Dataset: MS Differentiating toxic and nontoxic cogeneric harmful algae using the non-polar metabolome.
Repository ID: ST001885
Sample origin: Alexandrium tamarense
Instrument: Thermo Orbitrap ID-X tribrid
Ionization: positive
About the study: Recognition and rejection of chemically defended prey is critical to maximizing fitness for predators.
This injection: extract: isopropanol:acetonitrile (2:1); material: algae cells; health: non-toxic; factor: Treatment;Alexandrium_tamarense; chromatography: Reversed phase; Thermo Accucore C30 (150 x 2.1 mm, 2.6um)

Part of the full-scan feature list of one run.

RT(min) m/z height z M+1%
3.73 416.373 5.5e5 - -
3.75 798.588 3.1e6 1 53
3.75 766.547 1.9e6 1 44
3.75 771.502 1.4e6 1 46
3.75 821.589 1.3e6 - -
3.75 812.544 6.4e5 1 39
3.76 717.526 6.3e5 1 41
3.76 413.266 4.2e5 1 34
3.77 838.619 2.8e6 1 51
3.77 797.518 2.3e6 1 49
3.77 922.677 7.9e5 1 51
3.77 1044.668 7.1e5 1 49
3.77 624.462 6.0e5 1 44
3.77 820.593 4.2e5 - -
3.77 838.559 4.1e5 - -
3.78 792.563 3.7e6 1 53
3.78 633.449 2.2e6 1 42
3.78 656.525 1.3e6 1 52
3.78 937.586 7.6e5 1 59
3.78 636.520 5.1e5 1 40
3.78 932.631 3.9e6 1 55
3.78 788.604 1.8e6 1 43
3.78 1075.639 9.0e5 - -
3.78 842.650 8.6e5 1 59
3.78 606.530 4.7e5 - -
3.79 834.564 9.6e5 1 64
3.80 881.610 2.8e6 1 43
3.80 576.462 8.6e5 - -
3.80 812.596 5.4e5 - -
3.80 611.467 4.7e5 - -
3.80 907.558 4.6e5 1 65
3.80 564.619 4.2e5 - -
3.81 1622.181 1.9e6 - -
3.82 813.195 8.6e5 - -
3.82 1853.253 6.5e5 - -
3.82 788.303 6.0e5 - -
3.83 807.083 2.0e6 - -
3.83 794.203 2.0e6 - -
3.83 687.534 1.5e6 - -
3.83 200.276 7.7e5 - -
3.84 795.192 9.5e5 - -
3.85 692.531 1.5e6 - -
3.86 1500.168 1.7e6 1 89
3.86 1850.696 7.2e5 - -
3.87 396.420 3.9e6 1 22
3.87 173.449 2.7e6 - -
3.87 738.528 1.2e6 - -
3.87 693.534 1.1e6 - -
3.88 1623.185 2.4e6 - -
3.88 1609.185 2.1e6 1 97
3.88 808.098 1.0e6 - -
3.89 1481.069 2.2e6 1 109
3.89 446.420 1.1e6 - -
3.89 575.504 7.3e5 - -
3.89 728.567 2.2e6 - -
3.89 744.599 8.5e5 - -
3.89 798.589 8.4e5 - -
3.89 940.515 7.2e5 - -
3.90 745.502 2.7e6 1 42
3.90 765.547 1.5e6 - -
3.90 726.530 1.5e6 - -
3.90 718.547 1.2e6 - -
3.90 768.578 1.2e6 1 68
3.90 928.636 1.1e6 1 57
3.90 1545.097 8.6e5 - -
3.92 790.560 9.6e5 1 49
3.92 683.465 7.0e5 - -
3.92 1508.025 6.2e5 - -
3.93 767.484 1.2e6 1 57
3.93 588.499 1.1e6 - -
3.93 1626.128 6.4e5 1 93
3.93 690.509 6.1e5 - -
3.93 1581.074 5.1e5 - -
3.94 768.562 2.5e6 1 45
3.94 726.588 2.0e6 1 55
3.94 706.541 1.8e6 1 45
3.94 1579.067 1.1e6 - -
3.95 858.645 1.7e6 1 66
3.95 618.476 8.3e5 1 60
3.95 938.572 4.5e5 - -
3.95 922.677 4.3e5 1 81
3.96 862.604 2.9e6 1 44
3.96 1651.112 2.1e6 1 101
3.96 904.651 4.5e5 1 53
3.96 844.593 4.2e5 1 67
3.97 772.572 1.1e6 1 55
3.97 924.692 1.0e6 1 56
3.97 1656.067 7.0e5 1 113
3.97 872.603 6.8e5 1 78
3.97 471.404 5.6e5 - -
3.97 773.518 5.0e5 1 43
3.97 488.431 4.9e5 1 34
3.98 987.601 1.3e6 1 64
3.98 802.583 7.7e5 - -
3.98 861.510 5.7e5 1 52
3.98 919.558 4.2e5 1 77
3.99 562.504 8.0e5 1 36
3.99 516.462 7.9e5 1 34
3.99 953.564 5.4e5 1 70
3.99 644.492 4.1e5 1 58
